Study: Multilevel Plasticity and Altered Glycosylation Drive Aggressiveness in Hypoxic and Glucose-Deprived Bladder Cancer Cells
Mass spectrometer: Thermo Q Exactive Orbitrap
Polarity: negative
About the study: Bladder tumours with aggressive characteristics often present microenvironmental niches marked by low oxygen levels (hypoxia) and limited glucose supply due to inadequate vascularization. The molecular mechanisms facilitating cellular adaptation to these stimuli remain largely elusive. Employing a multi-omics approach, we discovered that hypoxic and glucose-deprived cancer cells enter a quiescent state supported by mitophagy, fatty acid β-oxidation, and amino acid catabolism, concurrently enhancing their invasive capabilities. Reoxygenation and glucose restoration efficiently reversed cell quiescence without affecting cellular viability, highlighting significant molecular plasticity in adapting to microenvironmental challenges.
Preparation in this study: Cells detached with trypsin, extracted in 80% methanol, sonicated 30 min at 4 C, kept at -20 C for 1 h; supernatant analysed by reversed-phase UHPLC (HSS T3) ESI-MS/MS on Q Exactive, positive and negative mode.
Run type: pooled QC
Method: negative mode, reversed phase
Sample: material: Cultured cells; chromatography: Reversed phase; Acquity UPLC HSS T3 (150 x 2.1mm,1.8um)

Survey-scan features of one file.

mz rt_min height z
178.985 3.32 9.5e4 -
168.875 3.32 7.8e4 -
328.837 3.32 6.3e4 -
341.837 3.32 5.6e4 -
249.033 3.34 5.4e5 -
155.107 3.34 1.7e5 -
343.822 3.34 1.3e5 -
214.891 3.34 1.1e5 -
240.924 3.34 6.6e4 -
198.908 3.36 6.2e4 -
227.093 3.38 3.2e5 -
240.880 3.38 2.8e5 -
245.951 3.38 1.6e5 -
174.968 3.38 1.2e5 -
181.054 3.38 1.1e5 -
312.914 3.38 1.1e5 -
233.062 3.38 8.3e4 -
190.943 3.38 6.2e4 -
146.948 3.38 5.9e4 -
210.962 3.40 2.6e5 -
245.012 3.40 2.5e5 -
275.046 3.40 1.5e5 -
155.071 3.40 1.1e5 -
80.974 3.40 6.9e4 -
159.982 3.40 6.4e4 -
288.928 3.40 6.3e4 -
320.934 3.40 6.3e4 -
250.988 3.42 2.3e5 -
266.961 3.42 2.2e5 -
316.802 3.42 1.6e5 -
255.010 3.42 1.1e5 -
101.924 3.42 6.7e4 -
397.857 3.47 9.4e4 -
199.894 3.47 6.2e4 -
267.899 3.49 2.2e5 -
146.928 3.49 6.3e4 -
151.040 3.51 4.0e5 -
284.919 3.51 1.3e5 -
280.999 3.51 1.2e5 -
296.841 3.51 9.8e4 -
299.825 3.51 8.3e4 -
178.920 3.51 6.5e4 -
289.797 3.53 1.6e5 -
396.790 3.53 1.3e5 -
290.862 3.53 1.0e5 -
224.951 3.53 7.8e4 -
418.896 3.53 6.5e4 -
222.900 3.53 6.0e4 -
312.856 3.56 2.2e5 -
456.789 3.56 1.5e5 -
79.956 3.56 1.3e5 -
467.836 3.56 9.7e4 -
299.836 3.56 8.0e4 -
315.806 3.56 7.5e4 -
313.822 3.56 6.1e4 -
193.911 3.56 6.0e4 -
362.876 3.56 5.9e4 -
270.964 3.58 3.8e5 -
282.914 3.58 1.4e5 -
321.874 3.58 9.2e4 -
316.826 3.58 6.7e4 -
328.837 3.58 6.3e4 -
252.947 3.60 6.1e5 -
348.975 3.60 3.7e5 -
218.965 3.60 3.0e5 -
262.860 3.60 2.4e5 -
298.959 3.60 2.1e5 -
328.920 3.60 1.0e5 -
220.963 3.60 9.9e4 -
384.848 3.60 9.0e4 -
250.977 3.60 7.9e4 -
424.785 3.60 7.8e4 -
310.903 3.60 7.7e4 -
123.008 3.60 7.0e4 -
367.847 3.60 6.4e4 -
166.993 3.62 4.5e5 -
300.891 3.62 3.8e5 -
227.974 3.62 2.5e5 -
300.833 3.62 1.8e5 -
312.948 3.62 1.5e5 -
163.040 3.62 1.1e5 -
279.863 3.62 1.0e5 -
210.984 3.62 1.0e5 -
449.849 3.62 6.8e4 -
305.919 3.62 6.7e4 -
407.793 3.62 6.6e4 -
348.941 3.64 1.3e5 -
187.942 3.64 9.5e4 -
317.881 3.64 9.3e4 -
316.815 3.64 9.0e4 -
274.892 3.64 7.3e4 -
169.874 3.64 7.2e4 -
272.960 3.64 6.7e4 -
150.001 3.66 2.1e5 -
253.076 3.66 1.2e5 -
115.076 3.66 6.7e4 -
193.051 3.69 2.8e5 -
180.989 3.69 9.1e4 -
139.977 3.69 7.1e4 -
195.939 3.69 6.1e4 -
